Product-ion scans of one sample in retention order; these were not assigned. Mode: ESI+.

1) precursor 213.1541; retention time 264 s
strong (>30%): 105.0370 149.0646
medium (5-30%): 77.0409 84.9628 95.0521 95.0896 106.0411 135.1196
weak (<5%): 81.0737 91.0588 93.0732 99.0460 105.0739 107.0889 133.1067 150.0683 153.0307 171.0378 183.0382 189.0497 201.0514 203.0681

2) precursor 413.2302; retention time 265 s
strong (>30%): 411.2152 413.2317
medium (5-30%): 99.0833 105.0374 107.0883 121.0686 131.0903 133.1061 149.0642 149.1015 180.1072 245.0813 261.1213 263.0897 291.1258 351.1548 393.2906 410.2686 410.2971 411.1814 411.2915
weak (<5%): 105.0737

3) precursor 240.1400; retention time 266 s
strong (>30%): 105.0371
medium (5-30%): 95.0523 106.0401 163.0813
weak (<5%): 77.0416 164.0845

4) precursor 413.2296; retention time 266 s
strong (>30%): 149.0652 411.1774
medium (5-30%): 89.0627 95.0896 99.0464 105.0370 112.0802 121.1067 125.0999 131.0902 133.1054 145.1048 149.1029 161.1402 215.0321 291.1295 351.1548 393.2900 410.2695 411.2147 411.2802 413.2338

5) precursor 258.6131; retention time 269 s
strong (>30%): 105.0372 163.0814 197.0198 215.0310
medium (5-30%): 106.0406 160.9975 179.0085
weak (<5%): 77.0417 95.0527 164.0845 191.0662 193.0252 198.0228 211.0360 216.0348 233.0432

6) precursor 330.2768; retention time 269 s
strong (>30%): 105.0369 109.1046 149.0650 152.1131 158.1600 170.1237 188.1345
medium (5-30%): 81.0722 95.0895 107.0878 121.1041 125.0993 133.1058 149.1003 153.0976 168.1449 171.1269 186.1555 197.0187 215.0305 243.0704 261.1177

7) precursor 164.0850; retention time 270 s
strong (>30%): 105.0390
medium (5-30%): 77.0418 95.0526 106.0424
weak (<5%): 78.0453 96.0556

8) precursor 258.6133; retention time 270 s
strong (>30%): 105.0375 163.0819 197.0201 215.0313
medium (5-30%): 106.0410 160.9977 179.0087
weak (<5%): 77.0412 95.0522 164.0850 193.0245 198.0222 211.0356 216.0351 229.0471 233.0423

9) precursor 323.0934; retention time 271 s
strong (>30%): 179.0081 197.0198 215.0313
medium (5-30%): 136.1164 160.9976 196.1407 211.0374 216.0348 229.0473 313.1090
weak (<5%): 105.0374 112.9951 131.0060 180.0116 183.0400 193.0233 198.0235 217.0359 233.0419 295.0978 323.0913

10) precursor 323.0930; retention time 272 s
strong (>30%): 179.0087 197.0198 215.0312
medium (5-30%): 136.1170 160.9973 196.1404 198.0239 211.0364 216.0348 233.0426 295.0966 313.1091
weak (<5%): 105.0373 193.0257 229.0482 255.0613 321.2665

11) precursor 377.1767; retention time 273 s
strong (>30%): 105.0372 215.0310 258.1118
medium (5-30%): 160.9971 179.0084 191.0664 197.0198 197.0913 209.0770 259.1137 295.0963 313.1079
weak (<5%): 133.0218 163.0814 198.0223 216.0338 233.0431 249.1099 255.0633 277.0860 296.1009 314.1110

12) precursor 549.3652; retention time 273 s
strong (>30%): 299.1871 300.1943 549.3649
medium (5-30%): 301.1985 424.2762 425.2828 426.2876
weak (<5%): 261.1195 302.1996

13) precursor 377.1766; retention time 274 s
strong (>30%): 197.0197 215.0309 258.1116 295.0966
medium (5-30%): 105.0371 145.0756 160.9974 179.0083 191.0662 197.0905 206.0958 209.0762 277.0858 296.0997 313.1083
weak (<5%): 198.0225 216.0337 233.0412 237.0539 255.0638 259.1143 314.1113

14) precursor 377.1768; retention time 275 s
strong (>30%): 179.0085 197.0200 215.0312 258.1118 295.0965
medium (5-30%): 105.0372 145.0754 160.9975 191.0663 197.0911 206.0963 209.0765 216.0346 255.0645 259.1151 277.0861 296.0998 313.1081
weak (<5%): 157.0585 173.0553 198.0234 314.1126

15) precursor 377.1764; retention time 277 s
strong (>30%): 197.0198 215.0307 258.1118 295.0967
medium (5-30%): 105.0370 145.0752 160.9973 179.0081 191.0666 197.0909 206.0961 209.0764 216.0335 255.0638 259.1138 277.0860 296.1004 313.1082
weak (<5%): 154.0816 173.0550 233.0421 314.1117

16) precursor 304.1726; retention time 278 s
strong (>30%): 105.0362 179.0074 197.0191 215.0302 269.1152 287.1270
medium (5-30%): 160.9970 173.0551 189.0511 191.0657 209.0766 213.0874 217.0844 229.0848 231.0993 243.0975 247.0940 251.1052 270.1194 271.1297 288.1301 295.0947

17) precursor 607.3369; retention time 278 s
strong (>30%): 369.2083 387.2196
medium (5-30%): 180.1082 261.1176 269.1153 287.1273 315.0606 351.1968 370.2108 388.2231 607.3383
weak (<5%): 247.0947 301.1647 333.1834 352.2024 365.1508 366.1534 367.1508 367.2238 371.2102 389.2234 605.4039

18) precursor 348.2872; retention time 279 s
strong (>30%): 81.0728 83.0884 93.0729 95.0888 107.0891 109.1043 121.1052 125.1004 133.1060 149.1378 155.1122 159.1226 173.1234 180.1083 195.1455 240.0638 247.0944 258.0742 269.1146 277.2256 287.1258
medium (5-30%): 135.1212

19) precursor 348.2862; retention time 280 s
strong (>30%): 81.0724 93.0729 95.0886 97.1040 107.0890 109.1042 121.1051 125.0996 133.1052 135.1217 149.1369 151.1162 155.1113 173.1217 180.1088 195.1452 229.0833 247.0925 269.1147 277.2249 287.1261 333.1836

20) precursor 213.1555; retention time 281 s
strong (>30%): 105.0369 149.0651
medium (5-30%): 77.0404 79.0570 81.0721 93.0737 95.0529 95.0888 106.0413 107.0882 133.1057 150.0684
weak (<5%): 84.9614 91.0569 97.0660 105.0719 109.1036 119.0906 121.1064 135.1197 147.1187 171.0401

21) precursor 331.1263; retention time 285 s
strong (>30%): 149.0643 331.1265
medium (5-30%): 93.0727 95.0883 105.0365 105.0746 109.1051 123.0857 149.0993 150.0689 165.1430 177.0942 215.0332
weak (<5%): 97.0682 121.1040 133.1055 134.0992 135.1215 139.1156 149.1354 245.0758 283.1324

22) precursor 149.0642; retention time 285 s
strong (>30%): 95.0514 105.0381
medium (5-30%): 77.0408 78.0438 105.0067 107.0857 123.0178 149.0641

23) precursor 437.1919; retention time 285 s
strong (>30%): 435.1772
medium (5-30%): 175.1173 235.1404 377.1704 435.2860 437.1875
weak (<5%): 133.1045 317.1467 378.1738 435.2484

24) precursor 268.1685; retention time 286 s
strong (>30%): 190.1297 207.1403 248.2075 268.1685
medium (5-30%): 79.0571 105.0368 105.0721 109.1052 145.1064 149.0645 171.1226 173.1038 197.0220 211.0695 213.0895 229.1471 243.1002 247.0924 249.1555 249.2136 249.2387 261.1089

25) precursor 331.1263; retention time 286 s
strong (>30%): 149.0636 331.1262
medium (5-30%): 81.0730 95.0881 105.0372 107.0889 109.1032 123.0833 141.0955 177.0957 249.1930
weak (<5%): 121.1037 131.0885 135.1206 137.1002 147.1207 150.0660 151.0769 165.1439 212.1708 215.0294 245.0748

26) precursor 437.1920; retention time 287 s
strong (>30%): 235.1407 377.1695 435.1772
medium (5-30%): 133.1057 157.1070 175.1176 213.1701 236.1437 317.1462 365.2965 378.1740 383.3061 435.2529 435.2852 437.1902
weak (<5%): 119.0887 131.0888 145.1050 147.0848 176.1209 251.1874 401.3191

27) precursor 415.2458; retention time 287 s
strong (>30%): 412.3353 413.3385
medium (5-30%): 83.0888 97.1042 107.0889 125.0993 145.1037 149.0639 171.1076 189.1180 216.1137 227.1351 242.1276 261.1180 288.1353 341.2590 415.2491
weak (<5%): 109.1044 121.1036 147.1225 159.1192 247.0947

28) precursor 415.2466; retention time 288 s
strong (>30%): 125.0998 242.1297 261.1179 288.1360 412.3365 413.3389 415.2494
medium (5-30%): 97.1038 107.0882 133.1051 147.1213 153.0968 157.1060 159.1213 170.1049 171.1070 189.1191 216.1116 224.1165 227.1343 341.2549 413.2565

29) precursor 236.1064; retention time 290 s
strong (>30%): 105.0375 171.0378 189.0492 209.0543 227.0663
medium (5-30%): 95.0537 107.0886 125.1012 131.0052 149.0170 153.0273 163.0791 165.0277 183.0384 193.0442 197.0552 199.0698 201.0499 207.0604 215.0654 228.0711 231.0617

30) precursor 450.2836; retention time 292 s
strong (>30%): 125.0996 171.1064 189.1176 227.1348 245.1459
medium (5-30%): 95.0634 97.1039 107.0882 143.1112 153.0966 154.1021 190.1233 228.1389 246.1490 379.3091 391.3082 397.2347 415.2468 416.2468 447.2528 447.2865 448.2845

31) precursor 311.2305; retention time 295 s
strong (>30%): 235.0927 265.2352 291.2516 309.2633
medium (5-30%): 95.0530 95.0885 105.0360 107.0891 109.1039 123.0836 149.0643 151.1260 152.1331 153.1418 199.0684 217.0820 247.2226 263.2196 263.2561 292.2554 293.2653 309.2179

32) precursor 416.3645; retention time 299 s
strong (>30%): 416.3652
medium (5-30%): 161.1370 255.2183 273.2293 295.1538 398.3539 399.3560
weak (<5%): 109.1035 114.0951 126.1315 135.1196 145.1056 147.1201 149.1371 159.1220 162.1399 166.0903 184.1214 230.1270 256.2212 274.2325 387.2169

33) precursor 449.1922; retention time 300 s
strong (>30%): 449.1920
medium (5-30%): 333.1038 447.2885
weak (<5%): 109.1043 121.1056 131.0882 145.1039 147.1213 154.1253 159.1212 172.1388 197.1382 233.0844 241.1499 259.1620 334.1090 339.2779 397.3248 414.3167 415.3336 446.2828 447.2482

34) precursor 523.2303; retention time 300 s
strong (>30%): 403.1845 463.2076 521.3598 523.2297
medium (5-30%): 117.0729 118.0783 143.0886 157.1049 159.1209 180.1076 183.1202 201.1336 223.1155 261.1194 261.1556 283.1389 343.1601 404.1880 464.2095 465.2133 520.3165 520.3532

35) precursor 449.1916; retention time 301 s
strong (>30%): 449.1915
medium (5-30%): 333.1048 447.2930
weak (<5%): 121.1040 125.1003 133.1062 139.1159 142.1635 154.1015 227.1318 233.0846 245.1476 257.1070 259.1612 261.1199 309.2672 334.1065 355.2768 400.2946 429.3088 446.2999 447.2497

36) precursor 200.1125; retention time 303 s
strong (>30%): 109.0549 200.1125
medium (5-30%): 106.0675 107.0755 108.0470 174.9879 176.9850 185.0887
weak (<5%): 80.0516 81.0355 110.0585 155.0890 158.9745 165.0759 167.0766 194.9977

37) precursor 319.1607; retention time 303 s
strong (>30%): 319.1608
medium (5-30%): 166.0892 197.1213
weak (<5%): 93.0722 133.1040 134.1020 135.1204 145.1041 149.0632 149.1010 150.0639 163.0824 179.0102 197.0207 198.1198 215.0286 233.0742 245.0801 289.1398 305.2740 317.1830 317.2294

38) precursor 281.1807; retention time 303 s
strong (>30%): 210.1915
medium (5-30%): 81.0732 93.0727 95.0877 105.0356 105.0698 107.0899 109.1055 119.0884 131.0890 133.1040 140.1103 149.0299 149.1037 154.1257 159.1272 199.0713 211.1950 221.1466 263.2570 279.2501 281.1800

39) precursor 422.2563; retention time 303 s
strong (>30%): 130.0684 168.1064
medium (5-30%): 131.0720 180.1069 293.1950
weak (<5%): 108.0834 126.0951 150.0949 169.1088 181.1093 275.1819 295.1534 385.3215 386.3218 419.2522 419.2887 420.2562 420.3185

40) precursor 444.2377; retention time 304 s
strong (>30%): 133.0681 149.0639 163.0790 202.0899 233.0848 315.1772 444.2402
medium (5-30%): 105.0355 105.0718 125.1007 130.0679 139.1161 145.1052 147.1195 148.0772 149.0287 227.1338 241.1487 261.1142 316.1812 327.1776 333.1047

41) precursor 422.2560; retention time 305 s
strong (>30%): 130.0683 168.1067
medium (5-30%): 131.0717 180.1067 293.1940
weak (<5%): 108.0837 126.0939 149.0638 150.0956 169.1100 181.1095 385.3217 419.2538 420.2585 420.3219

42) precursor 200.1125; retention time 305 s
strong (>30%): 109.0549 200.1124
medium (5-30%): 106.0680 107.0752 108.0474 110.0573 176.9861 185.0877
weak (<5%): 155.0892 167.0772 174.9878 198.0978

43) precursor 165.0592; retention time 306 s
strong (>30%): 84.9623 105.0372 121.0312
medium (5-30%): 77.0400 95.0518 106.0380 163.0325 165.0583
weak (<5%): 102.9737 111.0448 122.0365

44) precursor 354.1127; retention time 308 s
strong (>30%): 354.1130
medium (5-30%): 105.0708 109.1026 121.0325 121.1043 123.1205 133.1059 135.0453 145.1060 147.1202 149.0604 157.1061 197.0193 215.0273 259.1277 267.0599 285.0731 285.1090 335.2807 351.2228 351.2784 352.2275

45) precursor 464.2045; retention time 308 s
strong (>30%): 149.0637
medium (5-30%): 105.0363 149.0273 150.0670 168.1156 180.1075 193.0932 233.0846 261.1139 403.1883 461.2650 461.3015 462.2659 462.3394
weak (<5%): 126.0960 149.1393 159.1203 175.1164 277.0763 381.1066 417.1736 464.2096

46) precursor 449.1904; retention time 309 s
strong (>30%): 449.1913
medium (5-30%): 105.0368 145.1047 147.1196 149.0284 149.0634 160.0795 225.1689 229.0740 327.1508 446.3366 447.2870
weak (<5%): 93.0729 107.0890 157.1055 159.1220 253.2018 328.1554 365.2933 383.3056 411.2998 429.3095

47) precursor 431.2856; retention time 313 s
strong (>30%): 431.2829
medium (5-30%): 107.0885 119.0882 123.1199 125.0990 133.1055 135.1203 147.1200 159.1220 161.1350 209.1210 215.0276 227.1364 245.1472 248.2053 335.1954 336.2625 359.2639 428.3265 429.2473 429.2929 429.3265

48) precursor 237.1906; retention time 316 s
strong (>30%): 105.0360
medium (5-30%): 77.0414 81.0722 95.0521 105.0726 117.0717 123.1186 133.1045 151.1163 163.0792
weak (<5%): 95.0854 107.0866 109.0667 119.0866 137.0289 137.1108 149.0164 171.0374 173.0504 189.0462 217.0782 234.9591

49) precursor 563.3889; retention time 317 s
strong (>30%): 563.3890
medium (5-30%): 561.3560
weak (<5%): 180.1065 189.1196 201.1324 227.1343 233.0829 261.1184 267.1646 277.1845 323.1896 324.1949 475.2941 543.3096 545.3575 546.3365 560.3459

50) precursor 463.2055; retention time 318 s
strong (>30%): 463.2059
medium (5-30%): 347.1196
weak (<5%): 145.1050 147.1220 161.1364 180.1062 227.1342 233.0848 234.0885 245.1423 261.1178 271.1226 295.1555 348.1228 349.1263 443.2854 446.3390 460.2808 460.3212 461.1880 461.2629 461.3023

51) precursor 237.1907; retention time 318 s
strong (>30%): 105.0359
medium (5-30%): 81.0723 95.0525 105.0714 107.0888 109.0669 133.1045 145.1024 151.1156 163.0788 235.1557
weak (<5%): 77.0388 79.0550 91.0539 93.0703 106.0412 123.1202 155.0415 175.0331 189.0471 215.0305 217.0813

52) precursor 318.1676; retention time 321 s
strong (>30%): 180.1062 224.0645 242.0760
medium (5-30%): 121.0909 138.0948 181.1093 206.0539 240.0612 243.0787
weak (<5%): 105.0367 120.0833 126.0948 149.0638 150.0664 152.0423 162.0946 177.0024 196.0693 198.0831 222.0494 225.0686 258.0714

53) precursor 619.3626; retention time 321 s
strong (>30%): 180.1060 202.0886 315.1757 327.1764 619.3633
medium (5-30%): 148.0769 203.0914 316.1790 328.1798 367.1627 478.0026 540.0195
weak (<5%): 181.1094 283.1862 349.1515 389.2325 455.9972 456.2306 476.0063 510.2405 558.0308 617.3707

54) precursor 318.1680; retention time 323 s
strong (>30%): 180.1063 224.0648 242.0756
medium (5-30%): 121.0907 138.0951 181.1088 206.0533 243.0801
weak (<5%): 83.0878 120.0841 134.0990 149.0642 150.0655 152.0428 170.0530 177.0018 198.0859 207.0576 222.0489 225.0690 240.0608 258.0703

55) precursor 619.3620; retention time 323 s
strong (>30%): 202.0888 315.1757 327.1761
medium (5-30%): 148.0766 180.1059 203.0921 316.1792 328.1789 367.1632 477.9999 540.0201 619.3628
weak (<5%): 181.1093 349.1516 393.9816 415.9844 455.9995 456.2278 476.0038 510.2393 558.0294 617.3757

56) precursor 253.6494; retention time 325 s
strong (>30%): 251.2545
medium (5-30%): 109.0783 152.1344 165.1429
weak (<5%): 105.0352 105.0722 119.0888 139.1265 152.1113 153.1380 169.0740 207.1895 224.1308

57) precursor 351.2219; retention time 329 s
strong (>30%): 351.2224
medium (5-30%): 163.0789 291.2005 308.2276 333.2976 335.1980 349.2067 349.2406 349.2955
weak (<5%): 93.0719 95.0852 105.0361 119.0877 123.1199 135.1203 245.0743 251.2493 263.0918 331.2873 333.1792 333.2070 348.3001

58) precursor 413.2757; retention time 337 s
strong (>30%): 413.2762
weak (<5%): 107.0866 121.1032 145.1044 147.1202 159.1205 161.1367 199.1525 215.1839 309.2644 310.2686 337.2601 355.2718 356.2749 357.2821 392.2560 392.7589 393.2580 401.2619 401.7642 402.2651 411.2308

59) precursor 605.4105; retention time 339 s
strong (>30%): 355.2709 392.2568 392.7585 401.2617 401.7634 410.2671 410.7689
medium (5-30%): 309.2645 310.2689 337.2611 356.2745 373.2819 374.2860 393.2596 402.2657 409.2601 409.7640 411.2701 429.2409 447.2520 465.2640 605.4097

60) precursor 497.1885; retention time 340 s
strong (>30%): 497.1887
medium (5-30%): 233.0829 277.0742 381.1025 382.1064
weak (<5%): 89.0609 105.0359 129.0547 133.0896 145.1032 157.0878 234.0864 261.1158 278.0786 283.1825 305.1057 375.1492 376.1509 383.1089 431.2716 447.2523 495.3043

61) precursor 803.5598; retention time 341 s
strong (>30%): 411.2599 413.2752
medium (5-30%): 412.2617 414.2780
weak (<5%): 89.0612 133.0891 177.1160 373.2822 415.2806 431.2844 771.5682

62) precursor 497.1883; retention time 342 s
strong (>30%): 277.0739 497.1884
medium (5-30%): 129.0544 233.0828 261.1141 375.1492 381.1030
weak (<5%): 89.0619 105.0350 109.1038 133.0874 163.0786 171.0464 234.0858 262.1187 278.0769 283.1823 376.1523 382.1054 409.1352 495.2996 495.3280

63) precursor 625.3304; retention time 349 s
strong (>30%): 622.0408
medium (5-30%): 540.0151 623.0435 625.3315
weak (<5%): 393.9781 415.9799 437.2228 455.9959 476.0032 477.9988 541.0207 558.0255

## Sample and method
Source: Homo sapiens
Instrument: impact
Method: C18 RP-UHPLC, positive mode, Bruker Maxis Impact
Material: Stool
Dataset: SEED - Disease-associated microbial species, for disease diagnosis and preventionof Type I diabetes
